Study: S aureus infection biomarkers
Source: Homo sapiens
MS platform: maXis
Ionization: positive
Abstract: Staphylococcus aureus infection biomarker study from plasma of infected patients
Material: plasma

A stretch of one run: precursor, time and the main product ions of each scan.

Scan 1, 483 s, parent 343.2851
m/z intensità
184.0718 999
264.2652 660
125.0006 323
185.0745 77
265.2769 72
109.0871 61
93.0716 55
163.0148 47
124.9619 46

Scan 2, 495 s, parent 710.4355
m/z intensità
184.0726 999
527.3691 999
651.3639 765
528.3734 351
652.3693 328
185.0772 229
710.4386 140
146.9825 124
186.0746 95
529.3785 80
653.3702 48
469.2671 41

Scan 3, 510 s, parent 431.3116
m/z intensità
184.0725 999
431.3134 286
124.9981 141
163.0126 97
86.0969 87
185.0728 77
276.2306 67
267.0550 56
121.1004 54
119.0825 53
210.1133 53
131.0025 53
413.3399 50
215.0260 49
338.1865 48
167.0666 46
426.2005 44
228.9195 43
189.0046 42

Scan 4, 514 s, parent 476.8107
m/z intensità
184.0719 999
137.0447 350
211.0816 103
185.0765 83
124.9975 54

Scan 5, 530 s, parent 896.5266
m/z intensità
541.3489 999
184.0730 636
665.3420 457
837.4526 407
542.3510 341
896.5327 231
838.4611 183
666.3448 161
713.4600 146
724.4125 91
543.3489 82
839.4621 76
714.4675 76
146.9796 72
519.3701 60
185.0754 55
702.4345 49
835.4671 44

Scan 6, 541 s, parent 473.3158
m/z intensità
361.1913 999
305.1269 695
184.0735 446
249.0662 405
362.1970 250
417.2546 159
306.1354 128
137.0476 88
250.0708 79
473.3136 60
229.0900 57
185.0761 52
363.2076 51
305.0850 49

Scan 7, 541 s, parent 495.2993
m/z intensità
184.0725 999
495.2953 921
137.0432 190
124.9981 80
98.9807 48
139.0714 45
258.1051 41
252.1515 40

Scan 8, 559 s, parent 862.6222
m/z intensità
264.2669 999
184.0725 899
520.5079 343
265.2714 172
282.2779 139
521.5099 136
252.2677 94
502.4987 77
185.0756 70
844.6107 49

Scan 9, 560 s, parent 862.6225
m/z intensità
184.0724 999
264.2670 997
520.5072 381
265.2711 192
282.2780 169
521.5109 136
252.2669 97
502.4966 91
185.0752 78
844.6115 61
860.5634 44

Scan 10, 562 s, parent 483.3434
m/z intensità
483.3428 999
468.3210 563
184.0726 349
437.3441 199
469.3181 199
217.0446 194
235.0562 140
438.3387 119
137.0473 84
243.0612 63
468.2632 61
437.2739 60
86.1003 45
79.0532 41
199.1538 38
149.1307 37
218.0495 35
257.9657 35

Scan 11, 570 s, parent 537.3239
m/z intensità
309.1036 999
365.1676 989
253.0425 954
282.2804 315
366.1716 244
310.1068 183
421.2277 176
499.2770 156
254.0447 138
283.2820 111
271.0499 108
184.0741 104
256.2560 80
327.1158 74
147.1192 49
367.1693 46
281.2863 45
363.1720 43
383.1728 41

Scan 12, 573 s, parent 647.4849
m/z intensità
647.4849 999
184.0727 762
335.2172 78
645.4612 76
336.2237 59
151.1125 51
392.2525 48

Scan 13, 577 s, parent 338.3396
m/z intensità
102.0846 999
184.0729 645
205.1996 400
143.1205 323

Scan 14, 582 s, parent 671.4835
m/z intensità
184.0728 999
671.4817 500
333.1971 62
669.4596 45
334.2255 42

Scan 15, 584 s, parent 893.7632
m/z intensità
429.3715 999
430.3754 282
165.0897 260
184.0719 104
163.1112 52

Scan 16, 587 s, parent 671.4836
m/z intensità
184.0718 999
671.4822 928
333.2025 218
185.0785 56
86.1000 54
184.0445 51
191.1579 48

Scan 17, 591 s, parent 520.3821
m/z intensità
236.0729 999
520.3812 934
502.3707 536
221.0494 334
503.3758 190
222.0573 169
203.0938 117
237.0759 92
206.0632 83
204.0470 79
223.0640 76
191.0946 70
487.3430 60
250.0950 54
184.0709 53
238.0730 52
237.1126 43

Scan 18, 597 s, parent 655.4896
m/z intensità
655.4899 999
184.0790 79
319.2234 68
317.2144 59
375.2452 53
320.2263 40

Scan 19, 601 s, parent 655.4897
m/z intensità
655.4901 999
317.2057 189
373.2343 84
318.2083 58
184.0719 41
265.2655 23
375.2512 20

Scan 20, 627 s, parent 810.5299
m/z intensità
184.0724 999
627.4600 393
751.4476 175
628.4508 130
753.4670 60
752.4637 55
146.9803 54
185.0768 48
807.6053 41

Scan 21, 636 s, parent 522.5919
m/z intensità
522.5952 999
184.0756 84
270.3139 66
451.3000 57
266.2835 51
502.5000 49

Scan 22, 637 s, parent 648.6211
m/z intensità
264.2669 999
252.2691 191
282.2787 186
265.2694 164
283.2844 61
253.2696 54

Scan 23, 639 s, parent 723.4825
m/z intensità
685.4344 999
551.3249 513
495.2654 503
607.3882 435
686.4351 219
663.4556 184
496.2674 183
608.3956 175
439.2005 146
552.3318 146
664.4532 99
440.2025 44

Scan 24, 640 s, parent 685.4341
m/z intensità
685.4346 999
685.2461 7

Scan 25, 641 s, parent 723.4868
m/z intensità
685.4351 999
551.3271 704
495.2647 679
607.3894 503
663.4515 312
552.3281 306
608.3926 236
496.2672 232
686.4340 226
664.4562 158
439.2024 138
609.3958 51
440.2062 47
497.2686 42
553.3408 41

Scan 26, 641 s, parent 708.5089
m/z intensità
551.3274 999
495.2652 862
607.3901 733
663.4523 475
608.3927 441
552.3269 320
496.2748 243
664.4513 202
439.2055 158
665.4645 73
609.4019 68
553.3428 52
551.2594 50
608.3174 46
497.2863 41
708.5039 40

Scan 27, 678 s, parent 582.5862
m/z intensità
282.2780 999
283.2806 244
299.3026 202
281.2923 149
300.3062 80
337.1874 44
580.3015 43

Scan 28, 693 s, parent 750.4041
m/z intensità
709.3756 999
711.3809 467
710.3785 377
712.3854 141
750.4091 51

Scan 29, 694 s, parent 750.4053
m/z intensità
709.3791 999
711.3785 948
710.3802 724
712.3819 167
693.3538 57

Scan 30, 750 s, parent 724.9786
m/z intensità
701.9623 999
703.9620 385
681.9565 269
683.9528 223
702.9637 195
711.9594 172
582.0226 123
685.9525 99
602.0220 96
713.9697 79
684.9443 62
622.0357 50
637.9651 45

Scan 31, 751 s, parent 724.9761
m/z intensità
701.9612 999
703.9538 353
683.9460 181
702.9594 117
711.9551 117
681.9507 105
582.0293 92
685.9386 85
724.9756 75
602.0276 73
704.9650 73
713.9461 59
712.9818 49
637.9639 47
663.9256 46
622.0374 45
